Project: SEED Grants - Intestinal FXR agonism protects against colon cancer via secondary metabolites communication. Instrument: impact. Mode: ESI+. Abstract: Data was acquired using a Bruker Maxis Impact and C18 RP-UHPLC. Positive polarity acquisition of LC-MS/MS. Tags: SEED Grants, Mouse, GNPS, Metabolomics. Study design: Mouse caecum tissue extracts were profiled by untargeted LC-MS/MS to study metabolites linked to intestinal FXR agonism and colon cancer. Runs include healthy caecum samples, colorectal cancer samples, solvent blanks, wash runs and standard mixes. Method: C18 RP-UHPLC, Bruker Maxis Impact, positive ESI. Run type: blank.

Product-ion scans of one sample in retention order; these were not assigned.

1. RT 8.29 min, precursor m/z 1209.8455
strong (>30%): 828.548 184.072
medium (5-30%): 829.551 808.575 807.567 806.567 784.581 769.478 646.487 645.484

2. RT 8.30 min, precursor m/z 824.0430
strong (>30%): 645.483 184.072
medium (5-30%): 769.473 623.498 550.327 504.341 502.329 478.329 185.073 146.981

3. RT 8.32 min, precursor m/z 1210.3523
strong (>30%): 828.548 806.570 184.073
medium (5-30%): 829.550 808.577 807.576 784.585 769.473 645.481 146.983

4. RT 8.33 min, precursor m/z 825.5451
strong (>30%): 769.475 645.484 184.072 146.981
medium (5-30%): 770.476 646.486 623.501 550.325 502.330 478.327

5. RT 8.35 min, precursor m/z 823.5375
strong (>30%): 184.073
medium (5-30%): 645.479 550.330 506.359 504.340 502.329 478.328 185.077 146.981
weak (<5%): 623.506

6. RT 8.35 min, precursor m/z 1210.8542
strong (>30%): 828.552 184.072
medium (5-30%): 829.554 808.581 807.572 806.567 770.479 769.481 645.485 146.983

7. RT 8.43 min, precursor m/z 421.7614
strong (>30%): 367.192 335.164 203.019 189.004 184.071 163.014 124.999
medium (5-30%): 352.177 174.992 170.993

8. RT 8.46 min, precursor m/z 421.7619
strong (>30%): 368.196 367.193 335.161 334.170 257.999 185.010 184.074 174.989 163.015 124.999

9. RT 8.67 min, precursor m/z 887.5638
strong (>30%): 628.536 627.534 341.301 184.072
medium (5-30%): 629.542 625.515 502.323 342.310 267.269 203.180

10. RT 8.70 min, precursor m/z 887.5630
strong (>30%): 628.536 627.533 341.303 184.073
medium (5-30%): 629.543 625.520 342.305 283.016 267.268 203.175

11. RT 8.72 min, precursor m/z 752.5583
strong (>30%): 361.272 184.071
medium (5-30%): 611.537 392.291 362.277 330.274 307.301 203.179 185.076
weak (<5%): 269.224

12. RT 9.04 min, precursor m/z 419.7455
strong (>30%): 189.005 184.073 181.023 163.015 124.999
medium (5-30%): 229.038 223.028 169.016 140.984 131.001

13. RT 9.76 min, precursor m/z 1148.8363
strong (>30%): 780.550 758.569 184.072
medium (5-30%): 782.556 781.553 759.571 722.484 721.480 597.486 146.981

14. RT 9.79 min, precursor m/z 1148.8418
strong (>30%): 780.550 758.568 184.072
medium (5-30%): 782.561 781.552 760.579 759.572 721.477 597.484 146.981

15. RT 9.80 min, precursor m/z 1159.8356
strong (>30%): 781.552 780.551 721.480 184.071
medium (5-30%): 782.564 758.576 722.481 598.488 597.482 146.983

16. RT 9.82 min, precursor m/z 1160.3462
strong (>30%): 781.551 780.549 721.476 184.072
medium (5-30%): 782.555 758.565 722.487 598.492 597.483 146.982

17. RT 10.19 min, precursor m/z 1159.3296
strong (>30%): 781.555 780.550 721.479
medium (5-30%): 782.558 722.482 598.485 597.482 575.504 184.071 146.983

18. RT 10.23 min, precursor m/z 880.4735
strong (>30%): 880.471 305.979
medium (5-30%): 780.550 597.522 306.977 303.986 289.977 227.019 184.073 86.098

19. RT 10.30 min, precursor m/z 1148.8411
strong (>30%): 780.552 758.569 184.072
medium (5-30%): 781.552 760.581 759.570 721.481 597.485 185.074 146.982

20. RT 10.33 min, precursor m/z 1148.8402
strong (>30%): 780.551 758.567 184.073
medium (5-30%): 781.550 759.576 722.481 721.477 597.482 146.982
weak (<5%): 760.581

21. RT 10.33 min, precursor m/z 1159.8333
strong (>30%): 781.549 780.551
medium (5-30%): 783.576 782.562 723.478 722.482 721.478 597.485 184.072 146.982

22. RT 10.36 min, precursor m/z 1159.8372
strong (>30%): 781.551 780.549 721.479
medium (5-30%): 782.563 722.479 598.488 597.485 575.504 184.073 146.981

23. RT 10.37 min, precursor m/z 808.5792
strong (>30%): 184.072
medium (5-30%): 808.583 806.569 625.506 146.982
weak (<5%): 780.566 749.493 626.518 625.552 124.997

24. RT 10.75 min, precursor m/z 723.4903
strong (>30%): 607.388 552.328 551.330 495.265
medium (5-30%): 685.432 664.463 663.457 608.398 496.278 439.203

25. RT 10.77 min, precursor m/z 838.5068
strong (>30%): 780.554 721.477 597.489 184.074
medium (5-30%): 835.600 781.547 722.483 598.490 185.074 146.980

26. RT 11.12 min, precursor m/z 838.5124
strong (>30%): 780.547 184.073
medium (5-30%): 782.571 781.558 721.481 598.496 597.489 575.506 185.070 146.982

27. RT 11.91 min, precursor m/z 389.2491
strong (>30%): 389.251
medium (5-30%): 387.264 387.238 287.160 271.110 135.078 118.089

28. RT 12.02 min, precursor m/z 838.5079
strong (>30%): 780.550 184.072
medium (5-30%): 781.561 722.478 721.484 597.482 575.503 185.073 164.990 146.981

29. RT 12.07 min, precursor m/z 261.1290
strong (>30%): 261.130
medium (5-30%): 220.117 218.129 204.096 189.088 164.103 160.096 149.055 147.074 145.073

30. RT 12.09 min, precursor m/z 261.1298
strong (>30%): 261.128
medium (5-30%): 218.125 206.121 202.129 187.124 175.120 174.093 164.141 161.099 133.069

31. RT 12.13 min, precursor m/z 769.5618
strong (>30%): 184.072
medium (5-30%): 758.568 721.478 598.486 597.486 185.075 146.981
weak (<5%): 759.572 722.481 575.501

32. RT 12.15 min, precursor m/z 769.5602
strong (>30%): 184.072
medium (5-30%): 758.570 721.478 597.483 185.076 146.980
weak (<5%): 759.571 722.481 598.490 575.502

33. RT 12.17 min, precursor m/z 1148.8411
strong (>30%): 780.550 758.567 184.073
medium (5-30%): 781.556 759.571 722.482 721.477 597.483 185.074 146.981

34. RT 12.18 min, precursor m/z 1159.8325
strong (>30%): 781.555 780.550 721.476 184.071
medium (5-30%): 782.554 722.480 598.492 597.481 575.503 146.981

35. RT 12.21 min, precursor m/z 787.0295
strong (>30%): 502.328 184.072
medium (5-30%): 575.501 503.332 496.232 479.334 478.329
weak (<5%): 576.506 363.985 185.076

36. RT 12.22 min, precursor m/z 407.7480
strong (>30%): 335.166 333.150 189.005 184.072 174.989 163.015 125.000
medium (5-30%): 334.167 185.010 181.025

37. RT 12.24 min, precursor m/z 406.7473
strong (>30%): 335.166 333.150 184.073 163.014
medium (5-30%): 353.177 351.161 336.169 334.167 331.135 124.999

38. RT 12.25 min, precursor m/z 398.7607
strong (>30%): 337.203 319.193
medium (5-30%): 355.214 338.206 331.215 320.196 313.204 184.073 163.015 124.999

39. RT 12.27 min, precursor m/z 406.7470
strong (>30%): 335.165 333.149 184.072 163.015 125.000
medium (5-30%): 353.174 351.161 337.203 336.168 86.097

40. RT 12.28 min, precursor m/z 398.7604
strong (>30%): 337.204 319.194
medium (5-30%): 355.214 338.207 331.215 216.976 184.072 163.014 133.970 125.000
